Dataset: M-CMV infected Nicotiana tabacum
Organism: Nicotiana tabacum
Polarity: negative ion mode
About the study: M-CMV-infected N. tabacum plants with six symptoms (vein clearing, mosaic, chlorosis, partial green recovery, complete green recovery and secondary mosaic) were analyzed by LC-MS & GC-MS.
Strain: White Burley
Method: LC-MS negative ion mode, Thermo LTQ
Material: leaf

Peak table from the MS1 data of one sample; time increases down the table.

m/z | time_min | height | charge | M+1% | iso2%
326.9 | 1.37 | 1.3e3 | - | - | -
525.0 | 1.37 | 7.4e2 | - | - | -
399.2 | 1.38 | 1.5e3 | 1 | 33 | 25
286.4 | 1.38 | 5.5e2 | - | - | -
415.2 | 1.38 | 5.5e2 | - | - | -
294.7 | 1.38 | 2.3e3 | - | - | -
222.1 | 1.38 | 1.7e3 | - | - | -
366.4 | 1.38 | 1.1e3 | 1 | 38 | -
323.2 | 1.38 | 1.1e3 | - | - | -
423.3 | 1.38 | 9.5e2 | - | - | -
265.0 | 1.38 | 8.0e2 | - | - | -
381.2 | 1.38 | 7.6e2 | - | - | -
513.3 | 1.38 | 7.3e2 | - | - | -
319.4 | 1.38 | 6.0e2 | - | - | -
264.2 | 1.38 | 5.9e2 | - | - | -
337.2 | 1.38 | 5.2e2 | - | - | -
250.8 | 1.39 | 2.8e3 | 1 | 15 | -
249.1 | 1.39 | 2.6e3 | - | - | -
205.1 | 1.39 | 2.3e3 | - | - | -
192.1 | 1.39 | 2.2e3 | - | - | -
419.2 | 1.39 | 1.7e3 | - | - | -
236.1 | 1.39 | 1.3e3 | - | - | -
309.2 | 1.39 | 1.3e3 | - | - | -
320.2 | 1.39 | 9.9e2 | - | - | -
420.2 | 1.39 | 9.6e2 | - | - | -
500.3 | 1.39 | 9.6e2 | - | - | -
217.1 | 1.39 | 8.8e2 | - | - | -
324.2 | 1.39 | 8.5e2 | - | - | -
190.3 | 1.39 | 8.1e2 | - | - | -
321.2 | 1.39 | 5.8e2 | - | - | -
206.2 | 1.40 | 9.5e2 | - | - | -
497.4 | 1.40 | 5.5e2 | 1 | 48 | -
293.2 | 1.41 | 1.2e3 | - | - | -
727.2 | 1.42 | 7.7e2 | - | - | -
439.3 | 1.42 | 7.5e2 | - | - | -
359.2 | 1.42 | 6.9e2 | 1 | 25 | -
355.1 | 1.42 | 1.5e3 | - | - | -
240.1 | 1.42 | 9.7e2 | - | - | -
317.9 | 1.42 | 9.0e2 | - | - | -
302.0 | 1.42 | 6.4e2 | - | - | -
325.3 | 1.42 | 5.4e2 | - | - | -
315.1 | 1.43 | 1.9e3 | - | - | -
300.0 | 1.43 | 1.2e3 | - | - | -
437.2 | 1.43 | 8.4e2 | 1 | 47 | -
210.2 | 1.44 | 1.3e3 | - | - | -
421.3 | 1.44 | 1.2e3 | - | - | -
382.2 | 1.44 | 7.2e2 | - | - | -
422.6 | 1.44 | 4.8e2 | - | - | -
665.2 | 1.45 | 7.3e2 | 1 | 40 | -
386.1 | 1.45 | 5.5e2 | - | - | -
548.9 | 1.45 | 5.4e2 | - | - | -
433.2 | 1.46 | 1.7e3 | - | - | -
459.8 | 1.46 | 1.4e3 | - | - | -
271.1 | 1.46 | 1.2e3 | 1 | 25 | -
326.8 | 1.46 | 5.6e2 | - | - | -
216.0 | 1.46 | 2.7e3 | - | - | -
277.2 | 1.46 | 9.2e2 | - | - | -
316.8 | 1.47 | 7.4e2 | - | - | -
160.3 | 1.47 | 7.4e2 | - | - | -
314.6 | 1.47 | 7.1e2 | - | - | -
351.1 | 1.47 | 5.1e2 | - | - | -
154.1 | 1.48 | 1.8e3 | - | - | -
267.1 | 1.48 | 1.1e3 | - | - | -
309.1 | 1.48 | 9.8e2 | - | - | -
192.8 | 1.50 | 3.4e3 | - | - | -
500.1 | 1.50 | 9.9e2 | - | - | -
280.2 | 1.50 | 8.1e2 | - | - | -
278.4 | 1.50 | 7.2e2 | - | - | -
548.3 | 1.50 | 7.1e2 | - | - | -
372.8 | 1.50 | 4.9e2 | - | - | -
245.0 | 1.51 | 1.4e3 | - | - | -
335.2 | 1.51 | 7.9e2 | - | - | -
266.4 | 1.51 | 5.1e2 | - | - | -
633.2 | 1.51 | 2.4e3 | 1 | 31 | -
257.2 | 1.51 | 1.8e3 | - | - | -
316.1 | 1.51 | 9.7e2 | - | - | -
444.0 | 1.52 | 7.7e2 | - | - | -
236.7 | 1.53 | 3.1e3 | - | - | -
501.2 | 1.53 | 2.9e3 | 1 | 24 | 12
267.1 | 1.53 | 1.3e3 | - | - | -
367.2 | 1.53 | 7.8e2 | 1 | 39 | -
309.1 | 1.53 | 7.2e2 | - | - | -
343.1 | 1.55 | 1.9e3 | - | - | -
251.0 | 1.56 | 2.6e3 | - | - | -
359.1 | 1.56 | 1.8e3 | 1 | 23 | -
382.2 | 1.56 | 1.0e3 | 1 | 40 | -
447.0 | 1.56 | 5.7e2 | - | - | -
727.2 | 1.57 | 2.4e3 | - | - | -
418.2 | 1.57 | 7.0e2 | - | - | -
302.1 | 1.57 | 5.0e2 | - | - | -
766.3 | 1.57 | 5.0e2 | - | - | -
371.0 | 1.57 | 4.9e2 | - | - | -
430.9 | 1.57 | 1.5e3 | 1 | 41 | -
206.9 | 1.58 | 3.7e3 | - | - | -
358.1 | 1.58 | 5.2e2 | - | - | -
634.2 | 1.59 | 3.9e3 | 1 | 32 | -
176.1 | 1.59 | 2.0e3 | - | - | -
316.6 | 1.59 | 2.0e3 | - | - | -
454.1 | 1.59 | 1.1e3 | - | - | -
416.9 | 1.59 | 6.8e2 | - | - | -
